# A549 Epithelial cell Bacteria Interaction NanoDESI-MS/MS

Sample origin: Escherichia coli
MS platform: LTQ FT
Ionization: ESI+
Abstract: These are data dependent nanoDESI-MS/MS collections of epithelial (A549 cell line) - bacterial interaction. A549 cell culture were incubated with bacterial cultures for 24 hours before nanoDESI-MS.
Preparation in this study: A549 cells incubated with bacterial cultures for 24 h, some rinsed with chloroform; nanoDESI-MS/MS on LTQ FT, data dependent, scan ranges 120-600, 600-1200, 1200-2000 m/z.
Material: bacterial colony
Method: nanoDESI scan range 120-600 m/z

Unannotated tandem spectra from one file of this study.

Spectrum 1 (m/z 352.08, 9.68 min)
#Product m/z | Height
164.80 | 14
175.94 | 100
177.03 | 14
200.00 | 16
226.01 | 21
233.91 | 34
234.92 | 16
235.95 | 18
291.93 | 47
292.84 | 56
293.83 | 94
294.80 | 34
312.66 | 14
314.90 | 13
315.94 | 24
333.05 | 41
334.05 | 65
335.09 | 61

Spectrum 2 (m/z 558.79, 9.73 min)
#Product m/z | Height
440.01 | 60
440.98 | 80
442.01 | 80
442.90 | 92
489.87 | 81
490.79 | 81
498.09 | 31
499.12 | 59
500.02 | 100
501.02 | 69
511.93 | 47
512.97 | 40
521.13 | 30
522.04 | 54
523.00 | 39
539.18 | 54
540.18 | 66
541.26 | 45

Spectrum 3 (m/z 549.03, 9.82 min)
#Product m/z | Height
417.04 | 13
419.11 | 14
429.98 | 44
430.85 | 83
432.01 | 94
432.82 | 100
479.82 | 22
488.02 | 27
488.96 | 23
490.09 | 98
491.08 | 66
492.14 | 15
501.80 | 12
509.86 | 18
511.91 | 45
512.95 | 17
530.00 | 29
531.17 | 42

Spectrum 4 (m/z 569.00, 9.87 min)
#Product m/z | Height
288.13 | 9
436.85 | 15
449.87 | 31
450.90 | 17
451.90 | 63
453.03 | 17
453.89 | 21
508.01 | 18
509.05 | 10
510.10 | 100
511.08 | 45
512.10 | 21
524.17 | 15
531.93 | 31
533.01 | 15
549.92 | 21
551.23 | 41
552.18 | 58

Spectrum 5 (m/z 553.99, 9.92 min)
#Product m/z | Height
422.03 | 17
432.91 | 14
434.77 | 58
435.93 | 43
436.92 | 90
437.98 | 46
439.04 | 27
493.17 | 11
494.14 | 25
495.06 | 100
496.13 | 69
497.11 | 28
514.89 | 14
515.89 | 13
516.99 | 39
517.94 | 24
535.15 | 31
536.14 | 17

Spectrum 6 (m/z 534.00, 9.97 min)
#Product m/z | Height
402.10 | 12
415.00 | 44
415.99 | 23
416.98 | 75
417.97 | 40
472.95 | 28
474.08 | 19
475.02 | 100
476.18 | 91
477.20 | 16
490.29 | 12
494.79 | 13
496.46 | 17
497.03 | 25
497.98 | 16
514.65 | 14
515.23 | 32
516.14 | 26

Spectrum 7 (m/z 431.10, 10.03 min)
#Product m/z | Height
196.76 | 23
198.78 | 19
299.02 | 16
311.98 | 24
312.87 | 32
313.98 | 26
314.85 | 94
316.11 | 17
370.04 | 18
370.98 | 26
372.09 | 100
372.96 | 87
374.07 | 24
387.10 | 15
393.98 | 21
394.99 | 36
412.05 | 46
413.09 | 45

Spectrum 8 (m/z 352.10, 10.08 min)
#Product m/z | Height
164.89 | 10
175.94 | 100
176.92 | 15
198.97 | 9
199.92 | 8
233.90 | 24
235.01 | 11
235.91 | 15
237.86 | 7
291.86 | 33
292.94 | 28
293.87 | 73
294.91 | 11
311.02 | 11
312.20 | 11
333.11 | 30
334.07 | 22
335.08 | 19
